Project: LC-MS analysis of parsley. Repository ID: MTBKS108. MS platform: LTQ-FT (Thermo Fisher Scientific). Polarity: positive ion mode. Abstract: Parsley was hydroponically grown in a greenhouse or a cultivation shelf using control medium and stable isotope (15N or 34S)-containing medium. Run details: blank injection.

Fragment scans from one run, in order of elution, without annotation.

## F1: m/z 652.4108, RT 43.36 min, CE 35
peak 309.2445 / 22, peak 396.8275 / 23, peak 635.2387 / 999

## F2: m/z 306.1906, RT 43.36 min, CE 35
peak 92.0655 / 52, peak 97.0395 / 299, peak 99.1145 / 30, peak 114.9167 / 435, peak 120.8927 / 44, peak 125.1516 / 32, peak 137.1440 / 68, peak 138.1395 / 58, peak 141.1180 / 34, peak 147.1555 / 37, peak 151.0851 / 28, peak 184.1565 / 60, peak 186.1128 / 47, peak 201.0457 / 36, peak 205.9653 / 57, peak 207.1515 / 220, peak 215.1816 / 62, peak 218.0933 / 81, peak 219.0887 / 32, peak 224.9681 / 87, peak 240.9764 / 28, peak 243.1648 / 885, peak 246.0156 / 41, peak 249.0936 / 39, peak 252.9522 / 49, peak 256.1045 / 98, peak 257.1229 / 81, peak 261.1111 / 454, peak 264.2012 / 57, peak 265.0164 / 372, peak 275.8482 / 69, peak 281.7182 / 38, peak 288.2461 / 999, peak 289.0580 / 703, peak 290.9609 / 70, peak 297.9135 / 56

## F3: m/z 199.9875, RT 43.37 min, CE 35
peak 97.0436 / 29, peak 98.0874 / 31, peak 111.0814 / 31, peak 158.9827 / 999, peak 180.9925 / 28, peak 182.0247 / 24

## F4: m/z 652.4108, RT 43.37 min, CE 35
peak 309.1251 / 58, peak 398.3531 / 21, peak 442.0588 / 33, peak 485.1708 / 23, peak 486.1294 / 27, peak 529.7429 / 27, peak 548.4720 / 34, peak 636.1413 / 999

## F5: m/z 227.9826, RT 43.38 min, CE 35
peak 168.8958 / 20, peak 169.9608 / 27, peak 186.8323 / 999, peak 191.0910 / 25, peak 193.2388 / 22, peak 210.0899 / 121, peak 211.0593 / 44

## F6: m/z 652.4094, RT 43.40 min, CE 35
peak 265.1769 / 25, peak 309.1046 / 21, peak 352.9631 / 30, peak 397.1331 / 25, peak 591.1863 / 28, peak 634.7056 / 103, peak 635.3177 / 999

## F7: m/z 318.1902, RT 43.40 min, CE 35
peak 94.9196 / 40, peak 101.9125 / 50, peak 132.9964 / 130, peak 136.8615 / 38, peak 154.9612 / 275, peak 168.1410 / 134, peak 169.1050 / 101, peak 177.1662 / 565, peak 197.1638 / 52, peak 199.0527 / 458, peak 215.1674 / 85, peak 221.0522 / 597, peak 235.1459 / 59, peak 237.0663 / 326, peak 242.9357 / 347, peak 243.8232 / 144, peak 253.1495 / 38, peak 255.0051 / 367, peak 258.1387 / 40, peak 260.0249 / 81, peak 261.1385 / 66, peak 264.8316 / 193, peak 269.1214 / 62, peak 272.2421 / 79, peak 273.0069 / 776, peak 273.9556 / 87, peak 275.0047 / 114, peak 276.3304 / 92, peak 276.9893 / 317, peak 282.0093 / 38, peak 283.1877 / 80, peak 287.1924 / 45, peak 291.0308 / 52, peak 300.2284 / 999, peak 301.1846 / 450, peak 307.2074 / 104

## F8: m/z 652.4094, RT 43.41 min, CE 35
peak 221.0414 / 39, peak 327.8650 / 22, peak 397.8868 / 41, peak 441.9880 / 20, peak 591.5005 / 21, peak 592.3466 / 30, peak 636.2470 / 999

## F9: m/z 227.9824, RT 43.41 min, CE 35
peak 135.1057 / 21, peak 169.1618 / 44, peak 170.1425 / 26, peak 186.8846 / 999, peak 191.0603 / 25, peak 193.0122 / 25, peak 200.1964 / 22, peak 209.1307 / 111, peak 210.1918 / 110, peak 211.2040 / 45

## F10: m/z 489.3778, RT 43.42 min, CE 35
peak 233.0141 / 65, peak 247.2838 / 75, peak 248.1960 / 126, peak 249.2334 / 87, peak 261.2560 / 147, peak 262.2597 / 101, peak 275.1574 / 218, peak 276.2976 / 85, peak 289.3605 / 37, peak 290.1364 / 96, peak 303.3326 / 113, peak 304.2868 / 74, peak 315.2595 / 29, peak 317.1607 / 116, peak 332.3801 / 69, peak 346.3777 / 89, peak 357.3578 / 52, peak 362.2076 / 45, peak 376.4590 / 52, peak 388.4524 / 51, peak 389.4619 / 28, peak 394.8741 / 43, peak 422.3194 / 276, peak 423.3751 / 345, peak 424.4976 / 164, peak 436.5317 / 30, peak 440.4546 / 678, peak 454.3360 / 31, peak 455.5373 / 110, peak 456.3646 / 48, peak 457.3050 / 141, peak 458.4149 / 55, peak 464.6541 / 151, peak 471.0092 / 88, peak 472.3701 / 999, peak 473.3548 / 243

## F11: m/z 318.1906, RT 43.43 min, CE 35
peak 111.0037 / 89, peak 123.8627 / 92, peak 133.0693 / 104, peak 168.8594 / 67, peak 176.9351 / 515, peak 197.1498 / 54, peak 198.1048 / 32, peak 199.1559 / 522, peak 200.8031 / 67, peak 212.9980 / 90, peak 214.8834 / 174, peak 221.1664 / 660, peak 233.7735 / 122, peak 237.0531 / 44, peak 243.2679 / 114, peak 255.0328 / 603, peak 257.2161 / 76, peak 258.9641 / 184, peak 261.9402 / 121, peak 264.8221 / 231, peak 269.0427 / 99, peak 272.9423 / 431, peak 273.9569 / 36, peak 276.9869 / 426, peak 282.8387 / 140, peak 286.9167 / 75, peak 300.1682 / 999, peak 301.0222 / 420, peak 308.8821 / 64

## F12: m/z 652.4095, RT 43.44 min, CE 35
peak 309.3237 / 33, peak 592.0716 / 49, peak 636.3010 / 999

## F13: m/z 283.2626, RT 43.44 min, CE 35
peak 80.9638 / 32, peak 90.8659 / 31, peak 93.0503 / 54, peak 95.0112 / 190, peak 96.8848 / 109, peak 106.9290 / 34, peak 109.0309 / 152, peak 111.1473 / 31, peak 112.9628 / 22, peak 115.1411 / 25, peak 121.0653 / 109, peak 123.1033 / 54, peak 124.9872 / 31, peak 135.0039 / 148, peak 141.0298 / 31, peak 149.1048 / 127, peak 151.1686 / 56, peak 155.0583 / 20, peak 163.0689 / 29, peak 169.0367 / 33, peak 177.1653 / 92, peak 183.0377 / 29, peak 197.2534 / 26, peak 198.8705 / 61, peak 207.0875 / 21, peak 208.8748 / 53, peak 213.0537 / 48, peak 223.1615 / 20, peak 225.1610 / 31, peak 237.1470 / 56, peak 238.0847 / 25, peak 241.0897 / 54, peak 242.0686 / 123, peak 247.1227 / 353, peak 265.2336 / 999, peak 266.9257 / 76

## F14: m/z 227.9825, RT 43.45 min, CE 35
peak 168.9736 / 25, peak 170.0786 / 25, peak 186.8560 / 999, peak 191.1782 / 37, peak 192.2301 / 34, peak 206.9871 / 32, peak 209.2127 / 51, peak 210.0875 / 119, peak 211.0725 / 28

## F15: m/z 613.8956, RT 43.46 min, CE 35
peak 328.3113 / 332, peak 359.0115 / 316, peak 401.1296 / 258, peak 550.2235 / 603, peak 551.1866 / 240, peak 572.3242 / 226, peak 577.8829 / 229, peak 595.2629 / 999

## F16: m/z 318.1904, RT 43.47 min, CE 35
peak 99.0113 / 65, peak 101.9392 / 47, peak 111.1293 / 67, peak 112.9243 / 47, peak 117.0672 / 96, peak 122.9821 / 58, peak 132.8623 / 188, peak 136.9753 / 102, peak 155.0294 / 147, peak 171.2034 / 71, peak 177.0742 / 985, peak 178.1788 / 64, peak 198.9774 / 760, peak 213.2065 / 138, peak 218.1579 / 55, peak 221.0622 / 999, peak 229.0640 / 305, peak 237.1161 / 149, peak 240.0159 / 37, peak 241.0483 / 44, peak 242.9429 / 68, peak 244.0702 / 74, peak 254.9304 / 839, peak 258.9302 / 127, peak 261.2296 / 99, peak 269.0600 / 47, peak 270.9273 / 76, peak 273.1580 / 465, peak 274.0765 / 42, peak 276.8351 / 434, peak 283.0394 / 527, peak 290.0201 / 97, peak 294.7277 / 37, peak 296.1326 / 189, peak 300.0909 / 787, peak 301.1392 / 533

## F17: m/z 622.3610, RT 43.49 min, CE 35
peak 190.9873 / 41, peak 219.0793 / 26, peak 221.1378 / 50, peak 235.0776 / 31, peak 309.2688 / 89, peak 323.3619 / 40, peak 353.1357 / 57, peak 366.8161 / 21, peak 371.2382 / 31, peak 411.2990 / 36, peak 453.8223 / 34, peak 514.8875 / 48, peak 517.1920 / 24, peak 533.1063 / 65, peak 559.2473 / 77, peak 561.1620 / 83, peak 576.5281 / 47, peak 587.2249 / 76, peak 604.6467 / 204, peak 605.3224 / 999

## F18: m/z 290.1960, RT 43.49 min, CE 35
peak 169.1131 / 96, peak 184.9026 / 26, peak 227.1267 / 264, peak 244.9204 / 63, peak 255.0933 / 20, peak 272.8605 / 999

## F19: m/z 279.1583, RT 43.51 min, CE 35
peak 109.0901 / 34, peak 135.0620 / 28, peak 145.1412 / 28, peak 149.0270 / 290, peak 167.0177 / 87, peak 193.2090 / 31, peak 197.1966 / 20, peak 201.1543 / 58, peak 204.1527 / 149, peak 204.8792 / 999, peak 213.0271 / 22, peak 219.2735 / 47, peak 233.1638 / 43, peak 235.0622 / 26, peak 237.1116 / 104, peak 237.9597 / 43, peak 243.2387 / 65, peak 250.9230 / 57, peak 261.0932 / 325

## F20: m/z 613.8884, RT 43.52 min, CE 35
peak 358.0095 / 716, peak 401.3520 / 527, peak 465.4982 / 600, peak 482.2757 / 300, peak 555.8754 / 786, peak 595.4637 / 999, peak 597.7921 / 336

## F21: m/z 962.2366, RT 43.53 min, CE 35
peak 885.3672 / 999, peak 925.8542 / 756

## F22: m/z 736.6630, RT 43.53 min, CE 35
peak 305.1237 / 33, peak 331.3244 / 28, peak 437.2704 / 25, peak 524.8976 / 36, peak 631.1899 / 85, peak 674.6686 / 29, peak 700.5101 / 51, peak 701.6927 / 34, peak 719.1859 / 999

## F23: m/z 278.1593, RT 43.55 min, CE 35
peak 80.9801 / 47, peak 95.0127 / 100, peak 107.0403 / 32, peak 121.0327 / 123, peak 133.0536 / 38, peak 136.9791 / 21, peak 146.9339 / 101, peak 149.0139 / 999, peak 166.9162 / 300, peak 173.1300 / 58, peak 185.2175 / 22, peak 189.1196 / 82, peak 191.0936 / 82, peak 194.8549 / 52, peak 201.0977 / 168, peak 207.0918 / 41, peak 208.8169 / 35, peak 215.1363 / 38, peak 215.9696 / 29, peak 219.0631 / 56, peak 221.1764 / 67, peak 223.1399 / 98, peak 233.0905 / 90, peak 235.0688 / 110, peak 237.2265 / 118, peak 237.9279 / 152, peak 241.0820 / 43, peak 243.2343 / 83, peak 252.9849 / 49, peak 260.9264 / 466, peak 262.9405 / 23

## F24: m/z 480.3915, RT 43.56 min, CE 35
peak 168.0361 / 175, peak 186.0789 / 110, peak 297.0905 / 234, peak 322.2284 / 162, peak 382.2476 / 151, peak 402.9917 / 51, peak 405.9658 / 93, peak 417.3037 / 110, peak 418.0146 / 133, peak 435.7327 / 118, peak 437.4642 / 258, peak 438.8959 / 619, peak 462.2942 / 999, peak 463.2084 / 286, peak 470.2355 / 176

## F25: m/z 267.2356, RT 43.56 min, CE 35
peak 83.0216 / 64, peak 94.9685 / 93, peak 97.1012 / 38, peak 108.9438 / 166, peak 122.9788 / 47, peak 131.1085 / 21, peak 132.9480 / 70, peak 138.9870 / 33, peak 142.9008 / 31, peak 148.9845 / 59, peak 151.1431 / 32, peak 155.0547 / 26, peak 156.8647 / 21, peak 161.0105 / 30, peak 171.0195 / 26, peak 173.1303 / 23, peak 179.1445 / 75, peak 185.1763 / 31, peak 189.0295 / 28, peak 190.8862 / 23, peak 207.1936 / 53, peak 209.0677 / 595, peak 211.2411 / 158, peak 221.2255 / 47, peak 225.9954 / 34, peak 231.1430 / 84, peak 231.8671 / 30, peak 234.9459 / 347, peak 246.9312 / 21, peak 249.1292 / 999, peak 250.0477 / 218, peak 251.0391 / 184, peak 251.9339 / 48, peak 255.1436 / 44

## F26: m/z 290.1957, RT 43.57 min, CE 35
peak 169.0889 / 102, peak 185.0642 / 45, peak 225.9897 / 38, peak 226.9292 / 465, peak 244.1749 / 29, peak 245.1090 / 69, peak 255.3072 / 30, peak 273.0744 / 999

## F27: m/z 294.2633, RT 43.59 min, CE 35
peak 230.7589 / 24, peak 249.0655 / 999, peak 252.8427 / 22, peak 276.0576 / 60, peak 276.9269 / 21

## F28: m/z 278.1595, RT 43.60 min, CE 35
peak 97.1040 / 33, peak 147.0106 / 28, peak 149.0138 / 435, peak 166.9064 / 104, peak 203.1240 / 42, peak 204.8940 / 999, peak 206.9191 / 20, peak 221.2709 / 73, peak 223.0937 / 32, peak 233.0779 / 63, peak 235.1520 / 45, peak 236.9537 / 52, peak 237.8721 / 29, peak 243.1304 / 54, peak 243.9230 / 25, peak 261.2068 / 145, peak 262.1193 / 27, peak 263.0940 / 48, peak 264.1713 / 21

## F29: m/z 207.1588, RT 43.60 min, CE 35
peak 89.0235 / 197, peak 132.9931 / 513, peak 145.0888 / 292, peak 146.9685 / 25, peak 151.0723 / 999, peak 165.9357 / 30, peak 178.9817 / 30, peak 189.1186 / 79

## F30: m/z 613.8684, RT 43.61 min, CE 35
peak 358.1498 / 420, peak 375.2569 / 215, peak 457.0727 / 234, peak 508.4860 / 398, peak 578.1060 / 304, peak 596.1623 / 999, peak 596.9063 / 374

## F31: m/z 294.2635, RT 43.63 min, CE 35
peak 123.1611 / 21, peak 248.9889 / 999, peak 252.9171 / 33, peak 276.0752 / 67, peak 276.8198 / 26

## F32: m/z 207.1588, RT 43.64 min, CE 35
peak 88.9404 / 248, peak 106.9408 / 24, peak 132.9726 / 617, peak 145.0350 / 347, peak 151.0685 / 999, peak 165.8610 / 31, peak 189.1261 / 85, peak 190.9339 / 28

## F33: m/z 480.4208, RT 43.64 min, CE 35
peak 139.1171 / 145, peak 165.0467 / 119, peak 214.1706 / 237, peak 270.9390 / 365, peak 300.3514 / 195, peak 325.3116 / 250, peak 335.0354 / 736, peak 368.7943 / 119, peak 416.7141 / 999, peak 422.0952 / 119, peak 424.0604 / 276, peak 433.8995 / 986, peak 435.1973 / 207, peak 436.1958 / 298, peak 439.1744 / 498, peak 439.8911 / 532, peak 444.1914 / 363, peak 453.2901 / 197, peak 462.9901 / 132, peak 477.7161 / 158

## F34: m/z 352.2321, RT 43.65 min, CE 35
peak 111.0134 / 80, peak 125.0649 / 38, peak 130.9886 / 227, peak 133.9270 / 89, peak 155.1859 / 51, peak 165.0975 / 66, peak 182.1053 / 51, peak 184.1794 / 20, peak 187.9011 / 40, peak 191.0252 / 44, peak 200.2091 / 51, peak 203.0995 / 47, peak 215.1945 / 35, peak 255.0595 / 42, peak 258.0236 / 73, peak 274.9697 / 77, peak 282.2795 / 31, peak 292.2712 / 22, peak 292.9938 / 39, peak 304.3274 / 43, peak 307.2154 / 42, peak 308.0835 / 65, peak 311.2021 / 87, peak 316.9933 / 89, peak 321.1515 / 59, peak 323.0363 / 42, peak 324.2405 / 52, peak 334.1202 / 999, peak 335.3745 / 114, peak 337.0522 / 49

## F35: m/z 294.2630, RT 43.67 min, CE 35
peak 230.9888 / 28, peak 249.0192 / 999, peak 252.8186 / 35, peak 276.1762 / 83, peak 277.0080 / 41

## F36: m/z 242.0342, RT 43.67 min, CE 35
peak 78.9817 / 45, peak 87.9821 / 35, peak 97.0085 / 37, peak 109.0932 / 30, peak 128.0225 / 30, peak 134.8974 / 41, peak 136.0155 / 28, peak 137.0322 / 46, peak 151.1342 / 49, peak 152.8242 / 61, peak 157.1056 / 35, peak 158.0496 / 32, peak 173.0344 / 42, peak 188.1515 / 24, peak 195.1438 / 70, peak 195.9100 / 98, peak 197.1217 / 23, peak 199.2548 / 22, peak 200.9229 / 999, peak 207.9900 / 57, peak 213.9819 / 32, peak 219.1694 / 59, peak 221.1492 / 37, peak 223.0673 / 141, peak 224.0628 / 383, peak 225.1502 / 224

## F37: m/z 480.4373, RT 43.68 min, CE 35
peak 169.2069 / 493, peak 259.2209 / 219, peak 273.2006 / 639, peak 287.1483 / 240, peak 288.9884 / 408, peak 297.3087 / 759, peak 315.7267 / 307, peak 336.2740 / 281, peak 358.2330 / 239, peak 363.8406 / 196, peak 383.2452 / 196, peak 398.8932 / 196, peak 400.4447 / 345, peak 410.0672 / 263, peak 421.3050 / 682, peak 439.0095 / 238, peak 451.6654 / 300, peak 452.9601 / 743, peak 460.1243 / 296, peak 462.0182 / 999, peak 470.7973 / 448

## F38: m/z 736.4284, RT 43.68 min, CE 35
peak 287.0459 / 21, peak 392.9370 / 22, peak 437.0384 / 20, peak 631.3354 / 36, peak 718.6937 / 87, peak 719.4067 / 999

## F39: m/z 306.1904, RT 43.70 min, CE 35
peak 96.9606 / 116, peak 105.0589 / 32, peak 114.9973 / 193, peak 120.0275 / 42, peak 123.1422 / 114, peak 124.9977 / 179, peak 130.9662 / 29, peak 141.0478 / 69, peak 143.0528 / 367, peak 144.9292 / 48, peak 151.8751 / 27, peak 156.0863 / 48, peak 160.9173 / 62, peak 169.0577 / 196, peak 187.0490 / 39, peak 193.9294 / 95, peak 206.1076 / 45, peak 225.0409 / 296, peak 231.9879 / 101, peak 243.2598 / 697, peak 245.1713 / 37, peak 246.1444 / 75, peak 252.7798 / 24, peak 259.8434 / 475, peak 261.0596 / 599, peak 262.9661 / 44, peak 264.8591 / 461, peak 271.2142 / 209, peak 274.2210 / 24, peak 277.8829 / 76, peak 282.7582 / 74, peak 286.0764 / 95, peak 288.2936 / 999, peak 289.0669 / 841

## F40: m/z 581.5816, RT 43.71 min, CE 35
peak 379.2505 / 98, peak 460.4576 / 98, peak 505.9009 / 122, peak 519.8214 / 90, peak 528.4155 / 72, peak 539.0479 / 115, peak 543.3489 / 133, peak 545.9433 / 192, peak 563.5402 / 999, peak 564.4149 / 205
